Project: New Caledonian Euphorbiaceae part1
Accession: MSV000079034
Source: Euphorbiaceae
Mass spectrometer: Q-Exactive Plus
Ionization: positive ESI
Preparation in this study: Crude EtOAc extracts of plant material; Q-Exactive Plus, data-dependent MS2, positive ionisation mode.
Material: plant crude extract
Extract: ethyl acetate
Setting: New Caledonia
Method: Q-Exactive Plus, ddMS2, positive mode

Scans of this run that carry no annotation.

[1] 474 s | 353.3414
Product m/z	Relative intensity
55.0549	0.30
57.0706	1.00
67.0547	0.27
69.0705	0.93
71.0861	0.68
81.0703	0.59
83.0860	0.73
85.1016	0.39
93.0701	0.29
95.0859	0.71
97.0651	0.21
97.1015	0.58
107.0857	0.34
109.1014	0.43
111.0809	0.16
111.1168	0.19
121.1012	0.50
123.1171	0.20
125.0959	0.18
135.1168	0.47
149.1324	0.31
163.1482	0.18

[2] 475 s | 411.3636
Product m/z	Relative intensity
57.0705	0.16
67.0548	0.13
69.0703	0.24
81.0703	0.63
83.0859	0.18
85.0650	0.16
93.0702	0.14
95.0858	1.00
107.0856	0.25
109.1012	0.45
121.1011	0.28
123.1168	0.33
133.1009	0.18
135.1167	0.24
137.1323	0.74
147.1167	0.19
149.1324	0.21
159.1165	0.13
161.1323	0.17
163.1478	0.14
191.1792	0.17
201.1636	0.12

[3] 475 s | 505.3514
Product m/z	Relative intensity
64.0955	0.06
81.0704	0.04
93.0705	0.03
95.0862	0.04
109.1016	0.04
121.1014	0.03
145.0286	0.38
177.0549	1.00
178.0584	0.07
445.3079	0.04
505.3496	0.13

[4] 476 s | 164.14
Product m/z	Relative intensity
72.9377	0.19
90.9481	0.06
113.9639	0.71
131.9743	0.18
164.1434	1.00

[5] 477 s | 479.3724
Product m/z	Relative intensity
57.0706	0.04
67.0549	0.03
69.0704	0.03
71.0861	0.02
81.0704	0.11
83.0859	0.02
85.1019	0.02
89.0602	0.08
93.0702	0.07
95.0861	0.16
97.1014	0.02
105.0701	0.03
107.0860	0.03
109.1015	0.07
119.0858	0.02
121.1014	0.08
123.1173	0.02
133.1021	0.05
135.1176	0.03
147.1169	0.02
151.0758	0.03
479.3722	1.00

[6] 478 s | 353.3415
Product m/z	Relative intensity
55.0548	0.29
57.0704	1.00
67.0547	0.25
69.0703	0.80
71.0859	0.73
81.0702	0.62
83.0858	0.73
85.1015	0.42
93.0701	0.31
95.0857	0.67
97.0650	0.20
97.1014	0.65
107.0857	0.31
109.1012	0.41
111.1169	0.22
121.1012	0.37
123.1168	0.18
125.0959	0.18
135.1167	0.37
139.1116	0.15
149.1323	0.28
163.1480	0.16

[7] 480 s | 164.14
Product m/z	Relative intensity
72.9379	0.12
90.9483	0.05
107.0862	0.02
113.9641	0.47
122.0718	0.02
131.9746	0.12
164.1437	1.00

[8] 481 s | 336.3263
Product m/z	Relative intensity
55.0549	0.36
57.0705	0.35
63.9331	0.15
63.9368	0.24
67.0548	0.57
69.0705	0.92
71.0861	0.24
81.0703	1.00
83.0860	0.80
85.1016	0.15
93.0703	0.24
95.0858	1.00
97.1015	0.61
107.0857	0.31
109.1014	0.63
111.1171	0.19
121.1012	0.25
123.1169	0.35
133.1013	0.15
135.1174	0.17
147.1169	0.19
319.3001	0.20

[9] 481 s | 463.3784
Product m/z	Relative intensity
55.0549	0.15
57.0706	0.40
69.0705	0.46
71.0861	0.29
81.0704	0.22
83.0860	0.35
85.1017	0.15
95.0859	0.25
97.1014	0.28
107.0860	0.14
109.1015	0.15
137.0596	0.38
139.0752	0.47
151.0755	0.22
165.0543	0.26
167.0699	0.14
177.0909	1.00
179.0700	0.38
193.0856	0.15
403.3565	0.19
417.3735	0.15
445.3669	0.34

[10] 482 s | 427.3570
Product m/z	Relative intensity
81.0703	0.51
85.0653	0.32
93.0701	0.23
95.0859	1.00
107.0858	0.53
109.1014	0.67
119.0858	0.22
121.1013	0.67
123.1167	0.26
127.1120	0.26
133.1010	0.32
135.1169	0.39
137.1327	0.26
145.1013	0.22
147.1165	0.32
149.1325	0.31
161.1325	0.31
163.1481	0.25
175.1480	0.23
177.1640	0.52
189.1635	0.24
203.1795	0.28

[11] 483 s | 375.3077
Product m/z	Relative intensity
55.0554	0.06
57.0710	0.16
69.0710	1.00
81.0709	0.07
83.0866	0.23
95.0865	0.08
109.1022	0.05
157.1022	0.19
195.1181	0.12
197.1339	0.08
207.1184	0.05
208.1258	0.05
209.1339	0.18
211.1494	0.10
221.1339	0.07
223.1496	0.18
234.1414	0.06
235.1496	0.17
249.1653	0.56
250.1727	0.43
251.1804	0.29
375.3070	0.41

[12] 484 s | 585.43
Product m/z	Relative intensity
69.0710	0.29
81.0710	0.57
93.0709	0.75
95.0865	0.46
105.0709	0.69
107.0867	0.64
109.1023	0.48
119.0866	1.00
121.1022	0.73
131.0866	0.40
133.1023	0.68
135.1180	0.29
143.0866	0.31
145.1022	0.94
147.1180	0.34
157.1024	0.61
159.1180	0.48
167.1079	0.34
171.1181	0.42
173.1338	0.33
183.1182	0.26
197.1340	0.30

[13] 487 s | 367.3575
Product m/z	Relative intensity
55.0549	0.35
57.0706	0.99
67.0548	0.39
69.0705	0.88
71.0862	0.73
81.0704	0.83
83.0860	0.88
85.1017	0.39
93.0704	0.33
95.0860	1.00
97.0653	0.24
97.1016	0.65
107.0858	0.47
109.1015	0.48
111.0808	0.14
111.1172	0.19
121.1013	0.59
123.1169	0.22
125.0963	0.16
135.1169	0.55
149.1324	0.33
163.1482	0.22

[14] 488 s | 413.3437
Product m/z	Relative intensity
57.0706	0.33
67.0549	0.13
69.0705	0.48
71.0862	0.33
81.0705	0.95
83.0861	0.29
85.1017	0.27
93.0703	0.23
95.0860	0.66
97.1016	0.18
107.0859	0.34
109.1015	0.30
111.1173	0.13
121.1014	0.39
123.1170	0.21
133.1011	0.16
135.1170	1.00
137.1325	0.21
149.1325	0.32
163.1481	0.35
177.1638	0.24
275.2734	0.29

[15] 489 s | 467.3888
Product m/z	Relative intensity
57.0707	0.11
67.0549	0.15
69.0705	0.22
81.0704	0.69
83.0859	0.13
93.0703	0.15
95.0859	1.00
105.0700	0.12
107.0859	0.25
109.1015	0.48
119.0857	0.16
121.1014	0.21
123.1170	0.42
133.1012	0.21
135.1168	0.23
137.1325	0.79
145.1010	0.10
147.1169	0.14
149.1326	0.19
161.1324	0.11
173.1322	0.11
187.1484	0.11

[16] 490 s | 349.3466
Product m/z	Relative intensity
55.0549	0.40
57.0706	0.53
67.0548	0.40
69.0705	1.00
71.0861	0.30
79.0547	0.09
81.0704	0.75
83.0860	0.91
85.1016	0.16
93.0702	0.18
95.0859	0.85
97.0651	0.08
97.1015	0.78
107.0857	0.19
109.1014	0.52
111.1169	0.30
121.1013	0.31
123.1169	0.23
135.1169	0.26
137.1326	0.09
149.1323	0.16
331.3358	0.12

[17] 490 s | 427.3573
Product m/z	Relative intensity
57.0706	0.20
69.0705	0.33
71.0861	0.12
81.0704	0.21
83.0860	0.29
95.0859	0.38
97.1015	0.16
107.0857	0.20
109.1014	0.23
121.1014	0.24
123.1169	0.13
135.1166	0.19
149.0959	0.23
149.1326	0.11
165.0910	1.00
175.1482	0.11
177.0912	0.11
177.1638	0.26
191.1066	0.15
205.1222	0.16
273.2209	0.14
427.3575	0.38

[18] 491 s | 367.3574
Product m/z	Relative intensity
55.0549	0.24
57.0706	1.00
67.0549	0.20
69.0705	0.67
71.0861	0.83
81.0704	0.49
83.0861	0.62
85.1017	0.47
93.0705	0.19
95.0860	0.46
97.0652	0.19
97.1016	0.39
107.0856	0.19
109.1013	0.31
111.1171	0.21
121.1012	0.32
123.1168	0.12
125.0963	0.13
135.1168	0.29
139.1117	0.13
149.1326	0.23
163.1477	0.16

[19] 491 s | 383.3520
Product m/z	Relative intensity
55.0550	0.17
57.0707	0.37
67.0549	0.32
69.0705	0.53
71.0862	0.23
81.0703	0.93
83.0860	0.47
93.0702	0.24
95.0858	1.00
97.1015	0.40
105.0702	0.18
107.0858	0.30
109.1014	0.86
111.1171	0.16
119.0857	0.19
121.1014	0.36
123.1168	0.30
133.1011	0.22
135.1170	0.24
147.1163	0.28
149.1326	0.21
161.1326	0.40

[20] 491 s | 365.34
Product m/z	Relative intensity
55.0550	0.36
57.0706	0.34
67.0548	0.39
69.0705	0.74
71.0497	0.18
71.0861	0.22
79.0547	0.05
81.0704	0.80
83.0860	0.64
85.0652	0.07
85.1016	0.12
93.0703	0.09
95.0859	1.00
96.0892	0.05
97.1015	0.52
107.0859	0.08
109.1014	0.55
111.1171	0.20
121.1013	0.09
123.1170	0.22
135.1169	0.08
137.1325	0.09

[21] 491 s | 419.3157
Product m/z	Relative intensity
57.0705	0.04
69.0703	0.04
81.0703	0.06
83.0859	0.03
91.0545	0.03
93.0702	0.22
95.0496	0.03
95.0859	0.05
105.0702	0.06
107.0858	0.43
109.1014	0.06
119.0857	0.04
121.0649	0.11
121.1012	0.04
123.0443	0.04
133.1011	0.49
135.1168	0.19
151.1116	0.03
161.0959	0.49
179.1065	1.00
180.1097	0.07

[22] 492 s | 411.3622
Product m/z	Relative intensity
57.0707	0.28
63.9393	0.25
69.0706	0.88
81.0705	0.71
83.0860	0.47
93.0704	0.24
95.0860	1.00
97.1016	0.25
107.0859	0.43
109.1016	0.85
119.0858	0.21
121.1014	0.50
123.1171	0.34
133.1015	0.26
135.1171	0.42
137.1328	0.19
147.1167	0.20
149.1327	0.33
161.1324	0.19
163.1479	0.24
177.1639	0.19
191.1796	0.20

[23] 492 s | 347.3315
Product m/z	Relative intensity
55.0551	0.10
57.0706	0.07
67.0549	0.42
69.0706	0.23
79.0548	0.07
81.0705	0.90
83.0861	0.20
93.0704	0.11
95.0860	1.00
97.1017	0.18
105.0702	0.06
107.0859	0.10
109.1016	0.59
111.1172	0.06
121.1014	0.17
123.1170	0.29
133.1013	0.06
135.1170	0.14
137.1326	0.11
149.1326	0.07
329.3210	0.09
347.3316	0.13

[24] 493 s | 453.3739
Product m/z	Relative intensity
57.0707	0.12
69.0705	0.21
81.0705	0.66
83.0861	0.16
89.0604	0.13
95.0861	1.00
107.0860	0.16
109.1016	0.45
119.0859	0.13
121.1016	0.17
123.1171	0.35
133.1014	0.13
135.1170	0.16
137.1327	0.73
149.1327	0.14
173.1325	0.15
175.1483	0.17
187.1485	0.13
201.1640	0.15
213.1641	0.16
215.1799	0.16
393.3529	0.16

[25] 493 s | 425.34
Product m/z	Relative intensity
69.0703	0.17
81.0703	0.42
83.0859	0.16
93.0701	0.16
95.0858	1.00
107.0856	0.30
109.1013	0.56
119.0855	0.25
121.1011	0.45
123.1169	0.27
133.1012	0.22
135.1167	0.31
147.1166	0.23
149.1324	0.24
161.1324	0.16
163.1477	0.15
175.1476	0.25
177.1634	0.22
189.1640	0.17
201.1632	0.14
407.3278	0.22
425.3398	0.44

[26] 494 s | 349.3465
Product m/z	Relative intensity
55.0549	0.41
57.0706	0.52
67.0548	0.39
69.0705	1.00
71.0861	0.32
79.0547	0.09
81.0704	0.70
83.0860	0.89
85.1016	0.18
93.0703	0.13
95.0859	0.81
97.0651	0.09
97.1015	0.75
107.0857	0.20
109.1014	0.49
111.1170	0.30
121.1013	0.33
123.1169	0.25
135.1168	0.26
137.1324	0.09
149.1324	0.15
163.1479	0.08

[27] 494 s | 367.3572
Product m/z	Relative intensity
55.0550	0.25
57.0706	1.00
67.0549	0.16
69.0705	0.69
71.0862	0.88
81.0704	0.45
83.0861	0.65
85.1017	0.46
93.0703	0.18
95.0860	0.47
97.0653	0.21
97.1015	0.45
107.0859	0.20
109.1016	0.26
111.0807	0.13
111.1173	0.17
121.1015	0.33
125.0961	0.15
135.1169	0.36
139.1116	0.13
149.1327	0.21
163.1481	0.15

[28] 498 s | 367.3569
Product m/z	Relative intensity
55.0550	0.32
57.0705	1.00
67.0548	0.32
69.0704	0.76
71.0860	0.84
81.0703	0.72
83.0859	0.59
85.1016	0.57
93.0702	0.29
95.0858	0.80
97.0652	0.17
97.1014	0.59
107.0855	0.36
109.1012	0.40
111.1169	0.16
119.0853	0.18
121.1013	0.66
123.1168	0.17
125.0959	0.16
135.1167	0.37
145.1013	0.15
149.1324	0.27

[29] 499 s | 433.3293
Product m/z	Relative intensity
55.0549	0.08
57.0705	0.28
67.0547	0.09
69.0704	0.32
71.0860	0.13
81.0704	0.28
83.0859	0.18
93.0702	0.32
95.0858	0.45
97.1012	0.14
107.0858	0.37
109.1013	0.24
121.0644	0.14
121.1012	0.23
133.1015	0.39
135.1169	0.26
157.0108	0.15
161.0961	0.29
167.0702	0.24
168.0735	0.14
179.1063	0.83
433.3279	1.00

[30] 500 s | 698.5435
Product m/z	Relative intensity
89.0602	0.16
133.0860	0.05
311.2947	1.00
312.2981	0.11

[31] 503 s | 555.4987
Product m/z	Relative intensity
57.0706	0.95
69.0704	0.82
71.0860	0.96
81.0704	0.31
83.0859	0.74
85.1014	0.74
89.0600	0.46
95.0859	0.36
97.1015	1.00
109.1012	0.37
111.0805	0.55
111.1170	0.45
121.1010	0.36
123.1165	0.34
125.0959	0.35
129.0911	0.27
139.1116	0.36
153.1268	0.34
163.1485	0.49
167.1430	0.31
177.1637	0.33
181.1584	0.45

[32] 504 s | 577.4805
Product m/z	Relative intensity
55.0549	0.04
69.0704	0.05
81.0705	0.06
95.0859	0.05
97.1016	0.04
107.0858	0.03
109.1016	0.04
309.2400	1.00
310.2435	0.33
577.4819	0.29

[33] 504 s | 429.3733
Product m/z	Relative intensity
57.0706	0.17
69.0706	0.05
71.0862	0.16
81.0704	0.08
83.0861	0.04
85.1017	0.08
95.0860	0.08
97.1016	0.03
109.1015	0.06
149.0961	0.10
163.1118	0.16
164.0831	0.08
165.0910	1.00
166.0943	0.07
175.1118	0.05
177.0910	0.13
187.1118	0.04
191.1066	0.13
205.1222	0.14
219.1381	0.06
311.2945	0.08

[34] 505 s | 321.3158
Product m/z	Relative intensity
55.0550	0.40
57.0707	0.39
67.0549	0.34
69.0706	1.00
71.0862	0.25
81.0705	0.66
83.0861	0.89
85.1017	0.12
93.0704	0.15
95.0860	0.70
97.0653	0.08
97.1017	0.76
107.0860	0.13
109.1016	0.48
111.0808	0.09
111.1172	0.31
121.1015	0.26
123.1171	0.21
135.1170	0.25
149.1326	0.14
303.3049	0.11
321.3147	0.11

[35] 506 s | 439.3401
Product m/z	Relative intensity
57.0706	0.09
69.0704	0.10
81.0704	0.23
83.0859	0.09
89.0601	0.18
93.0703	0.07
95.0859	0.33
97.1015	0.08
107.0858	0.14
109.1014	0.22
119.0858	0.09
121.1012	0.14
123.1173	0.10
133.0858	0.07
133.1015	0.10
135.1164	0.09
137.1325	0.07
149.1325	0.08
161.1329	0.07
189.1638	0.10
421.3467	0.08
439.3409	1.00

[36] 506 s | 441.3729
Product m/z	Relative intensity
69.0705	0.37
81.0704	0.46
83.0861	0.28
93.0703	0.24
95.0859	0.94
97.1015	0.27
107.0858	0.55
109.1014	1.00
119.0857	0.24
121.1014	0.56
123.1170	0.47
133.1013	0.24
135.1169	0.44
137.1325	0.23
147.1168	0.29
149.1325	0.32
161.1326	0.26
163.1483	0.16
175.1486	0.18
189.1638	0.18
203.1792	0.22
217.1952	0.21

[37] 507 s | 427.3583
Product m/z	Relative intensity
57.0706	0.41
69.0706	0.90
71.0862	0.43
81.0705	0.75
83.0861	0.81
93.0703	0.36
95.0859	1.00
97.1016	0.39
107.0859	0.54
109.1015	0.85
121.1013	0.46
123.1170	0.51
133.1013	0.38
135.1171	0.39
145.1013	0.53
147.1169	0.65
149.1326	0.37
159.1169	0.42
161.1327	0.36
165.0908	0.31
381.3524	0.53
427.3537	0.60

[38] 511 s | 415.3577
Product m/z	Relative intensity
57.0706	0.44
69.0705	0.33
71.0861	0.40
81.0704	0.82
83.0861	0.41
93.0701	0.25
95.0859	1.00
97.1016	0.50
107.0857	0.38
109.1015	0.53
119.0856	0.24
121.1013	0.27
123.1169	0.27
133.1010	0.26
135.1168	0.31
147.1168	0.29
149.0961	0.23
157.1013	0.24
159.1173	0.35
175.1115	0.56
397.3466	0.51
415.3578	0.50

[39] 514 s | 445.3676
Product m/z	Relative intensity
55.0550	0.31
57.0706	0.63
69.0705	1.00
71.0861	0.42
81.0705	0.45
83.0861	0.74
85.1017	0.20
93.0704	0.27
95.0860	0.74
97.1015	0.50
107.0858	0.38
109.1014	0.43
111.1170	0.22
121.1012	0.33
123.1168	0.28
133.1014	0.19
135.1168	0.21
139.0754	0.75
151.0755	0.21
165.0910	0.69
171.1171	0.21
177.0913	0.20

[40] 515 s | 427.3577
Product m/z	Relative intensity
55.0549	0.26
57.0706	0.15
63.9630	0.05
69.0705	0.46
71.0861	0.09
81.0704	0.23
83.0860	1.00
84.0893	0.05
93.0703	0.07
95.0859	0.21
97.1015	0.14
107.0858	0.10
109.1014	0.15
121.1013	0.11
123.1169	0.10
133.1012	0.06
135.1169	0.08
137.1324	0.05
147.1170	0.06
149.1324	0.07
165.0912	0.05
427.3519	0.05

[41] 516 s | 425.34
Product m/z	Relative intensity
55.0550	0.22
57.0707	0.16
63.9684	0.07
69.0706	0.43
71.0862	0.08
81.0705	0.19
83.0861	1.00
93.0704	0.07
95.0860	0.19
97.1016	0.14
107.0860	0.12
109.1016	0.19
121.1014	0.09
123.1171	0.07
133.1014	0.11
135.1169	0.10
137.0599	0.13
147.1170	0.08
149.1327	0.08
165.0910	0.11
189.1636	0.06
286.1929	0.07

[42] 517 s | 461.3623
Product m/z	Relative intensity
55.0550	0.26
57.0706	0.81
69.0705	0.76
71.0862	0.54
81.0705	1.00
83.0861	0.59
85.1017	0.39
95.0860	0.85
97.1016	0.47
107.0859	0.27
109.1015	0.50
121.1012	0.27
123.1171	0.33
127.0392	0.30
137.0599	0.95
151.0758	0.28
159.1170	0.46
173.0963	0.61
187.1119	0.65
205.1228	0.35
311.2945	0.72
383.3310	0.32

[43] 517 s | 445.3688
Product m/z	Relative intensity
55.0550	0.37
57.0707	0.72
69.0706	1.00
71.0862	0.41
81.0704	0.66
83.0860	0.70
85.1016	0.30
93.0704	0.25
95.0860	0.72
97.1016	0.45
107.0860	0.35
109.1016	0.50
111.1171	0.30
119.0859	0.27
121.1015	0.47
135.1169	0.25
139.0754	0.60
151.0758	0.27
165.0912	0.78
171.1169	0.27
177.0914	0.26
217.1222	0.30

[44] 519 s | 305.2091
Product m/z	Relative intensity
58.0661	0.03
81.0707	0.05
91.0547	0.10
110.8673	0.03
187.1322	0.03
212.2390	0.03
305.2094	1.00

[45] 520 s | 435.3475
Product m/z	Relative intensity
57.0705	0.04
81.0703	0.04
89.0601	0.04
93.0703	0.18
95.0496	0.03
95.0858	0.03
105.0702	0.04
107.0859	0.37
109.1016	0.04
119.0859	0.04
121.0650	0.12
123.0441	0.05
133.1013	0.47
134.1047	0.03
135.1169	0.17
137.0960	0.03
161.0962	0.45
179.1067	1.00
180.1099	0.07
197.1174	0.04

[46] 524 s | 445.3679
Product m/z	Relative intensity
55.0549	0.29
57.0706	0.75
69.0705	1.00
71.0861	0.60
81.0704	0.61
83.0860	0.77
85.1016	0.32
93.0702	0.28
95.0859	0.63
97.1015	0.53
107.0858	0.30
109.1015	0.30
111.1171	0.31
121.1015	0.23
123.1169	0.20
135.1168	0.22
137.0596	0.29
139.0753	1.00
149.1326	0.20
151.0754	0.24
165.0549	0.26
165.0909	0.63

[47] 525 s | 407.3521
Product m/z	Relative intensity
55.0551	0.12
57.0707	0.25
69.0706	0.31
71.0863	0.22
81.0705	0.29
83.0862	0.26
85.1018	0.12
89.0602	0.15
95.0861	0.33
97.1017	0.21
99.0445	1.00
107.0861	0.09
109.1016	0.20
111.1174	0.12
121.1013	0.08
123.1172	0.13
125.0600	1.00
137.0600	0.08
141.0546	0.26
175.1117	0.10
193.1223	0.08
389.3417	0.10

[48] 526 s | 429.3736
Product m/z	Relative intensity
55.0551	0.17
57.0708	0.42
69.0707	0.39
71.0864	0.35
81.0706	0.52
83.0863	0.41
85.1019	0.24
95.0862	0.55
97.1019	0.26
107.0861	0.16
109.1018	0.29
121.1016	0.15
123.1173	0.19
149.0966	0.18
163.1120	0.21
165.0915	1.00
167.0709	0.29
175.1124	0.26
191.1072	0.14
311.2959	0.15
411.3637	0.15
429.3743	0.18

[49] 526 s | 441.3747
Product m/z	Relative intensity
55.0551	0.22
69.0707	0.32
81.0706	0.42
83.0861	0.24
93.0705	0.24
95.0862	1.00
97.1018	0.45
107.0861	0.51
109.1017	0.93
111.1176	0.18
119.0863	0.20
121.1017	0.64
123.1174	0.40
133.1017	0.24
135.1174	0.46
137.1329	0.25
147.1176	0.24
149.1328	0.36
161.1330	0.18
163.1485	0.20
167.1073	0.14
205.1953	0.16

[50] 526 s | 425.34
Product m/z	Relative intensity
55.0551	0.36
57.0707	0.24
69.0707	0.56
71.0863	0.15
81.0706	0.22
83.0863	1.00
89.0602	0.11
93.0706	0.13
95.0862	0.25
97.1018	0.15
107.0862	0.15
109.1018	0.21
119.0858	0.06
121.1017	0.18
123.1172	0.11
133.1013	0.09
135.1173	0.14
137.1330	0.06
147.1170	0.08
149.1328	0.10
163.1485	0.07
165.0914	0.65

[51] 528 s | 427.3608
Product m/z	Relative intensity
55.0554	0.07
57.0710	0.11
69.0710	0.21
71.0866	0.08
81.0710	0.13
83.0866	0.13
95.0866	0.17
97.1024	0.10
107.0866	0.07
109.1022	0.14
121.1024	0.07
123.1181	0.05
135.1179	0.05
149.0972	0.15
163.1129	0.07
165.0923	1.00
166.0957	0.13
175.1129	0.05
177.0925	0.10
191.1080	0.11
203.1085	0.05
205.1240	0.09

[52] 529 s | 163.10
Product m/z	Relative intensity
54.0349	0.87
80.0379	0.04
81.0458	0.57
81.0708	0.04
82.0535	0.04
83.0614	0.04
93.0709	0.03
95.0614	0.14
97.0772	0.06
107.0865	0.08
113.9647	0.05
120.0565	0.03
121.0646	0.10
121.0773	0.06
122.0723	1.00
123.0798	0.05
135.1051	0.10
136.0879	0.51
140.0826	0.05
146.0723	0.05
149.1210	0.04
163.0990	0.97

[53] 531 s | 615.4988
Product m/z	Relative intensity
55.0550	0.28
57.0707	0.26
67.0549	0.63
69.0705	0.60
79.0547	0.30
81.0704	1.00
83.0861	0.41
89.0602	0.73
93.0703	0.65
95.0860	0.89
97.1016	0.27
105.0700	0.37
107.0860	0.40
109.1014	0.51
119.0857	0.42
121.1014	0.44
133.0859	0.26
133.1012	0.30
135.1168	0.39
147.1167	0.32
149.1326	0.29
161.1327	0.36

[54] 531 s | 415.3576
Product m/z	Relative intensity
57.0706	0.16
69.0705	0.06
71.0861	0.14
81.0704	0.05
83.0859	0.04
85.1017	0.07
95.0860	0.08
109.1015	0.04
121.1013	0.04
135.0802	0.05
149.0961	0.11
150.0677	0.10
151.0754	1.00
152.0787	0.05
163.0758	0.06
177.0911	0.21
191.1067	0.19
205.1222	0.07

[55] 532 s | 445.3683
Product m/z	Relative intensity
55.0550	0.19
57.0706	0.70
69.0705	0.68
71.0861	0.50
81.0704	0.33
83.0861	0.49
85.1017	0.31
95.0860	0.30
97.1016	0.42
107.0860	0.16
109.1015	0.21
111.1170	0.18
137.0598	0.59
139.0754	0.55
151.0754	0.35
165.0546	0.23
165.0909	0.30
177.0910	1.00
179.0705	0.22
203.1070	0.15
403.3571	0.17
417.3734	0.21

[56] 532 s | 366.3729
Product m/z	Relative intensity
55.0549	0.35
57.0705	0.81
67.0547	0.26
69.0704	0.92
71.0861	0.59
81.0703	0.57
83.0860	1.00
85.1015	0.32
93.0703	0.22
95.0858	0.62
97.0649	0.24
97.1014	0.86
100.0758	0.23
107.0856	0.31
109.1014	0.33
111.0805	0.22
111.1167	0.35
114.0915	0.29
121.1011	0.34
125.0960	0.18
135.1168	0.34
149.1326	0.30

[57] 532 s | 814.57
Product m/z	Relative intensity
81.0703	0.04
95.0859	0.04
189.0908	0.05
447.2170	0.05
461.2334	0.07
462.2355	0.05
507.2758	0.09
508.2798	0.04
534.2622	0.24
535.2696	1.00
536.2731	0.50
537.2763	0.04

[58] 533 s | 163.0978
Product m/z	Relative intensity
54.0345	0.89
80.0374	0.03
81.0452	0.60
93.0702	0.07
95.0607	0.08
97.0763	0.07
107.0858	0.16
113.9637	0.03
121.0634	0.10
121.1011	0.07
122.0714	1.00
123.0793	0.04
135.1040	0.10
136.0869	0.56
140.0816	0.06
163.0979	0.94

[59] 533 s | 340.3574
Product m/z	Relative intensity
57.0705	0.06
69.0704	0.03
71.0497	0.01
71.0861	0.04
74.0605	0.03
81.0703	0.01
83.0859	0.02
85.1015	0.03
88.0762	0.16
95.0859	0.02
97.1014	0.02
100.0760	0.02
102.0917	0.09
107.0856	0.01
114.0915	0.01
116.1069	0.04
121.1007	0.01
130.1224	0.01
158.1534	0.01
172.1697	0.01
200.1997	0.01
340.3571	1.00

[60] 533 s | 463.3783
Product m/z	Relative intensity
55.0549	0.14
57.0706	0.38
63.9243	0.19
69.0704	0.44
71.0861	0.28
81.0702	0.15
83.0860	0.34
85.1015	0.15
95.0859	0.17
97.1015	0.24
111.1170	0.13
137.0598	0.34
139.0753	0.44
151.0752	0.19
165.0545	0.23
167.0701	0.18
177.0909	1.00
179.0701	0.32
193.0860	0.14
403.3568	0.20
417.3715	0.13
445.3677	0.33

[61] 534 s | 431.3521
Product m/z	Relative intensity
55.0548	0.08
57.0706	0.36
63.9172	0.10
69.0705	0.31
71.0861	0.26
81.0704	0.10
83.0860	0.22
85.1016	0.14
95.0859	0.10
97.1016	0.16
111.1171	0.07
151.0755	0.16
164.0833	0.07
165.0545	0.07
165.0912	0.27
166.0947	0.08
167.0702	1.00
177.0910	0.10
179.0701	0.08
189.0910	0.08
193.0857	0.07
207.1014	0.09

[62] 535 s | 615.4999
Product m/z	Relative intensity
55.0550	0.38
67.0549	0.67
69.0706	0.75
79.0548	0.42
81.0705	1.00
83.0862	0.55
89.0602	0.50
93.0703	0.64
95.0860	0.92
97.1016	0.39
105.0703	0.43
107.0859	0.53
109.1016	0.56
119.0858	0.68
121.1015	0.68
133.1013	0.69
135.1171	0.63
145.1014	0.38
147.1169	0.71
159.1170	0.35
161.1325	0.43
259.2060	0.61

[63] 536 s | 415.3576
Product m/z	Relative intensity
57.0707	0.15
69.0707	0.09
71.0863	0.13
81.0706	0.09
83.0862	0.06
85.1018	0.06
95.0861	0.09
97.1018	0.05
109.1019	0.07
111.1175	0.04
135.0806	0.05
135.1172	0.04
149.0964	0.12
150.0678	0.16
151.0757	1.00
152.0788	0.09
161.0961	0.04
161.1329	0.05
163.0755	0.09
177.0913	0.20
191.1071	0.21
205.1229	0.05
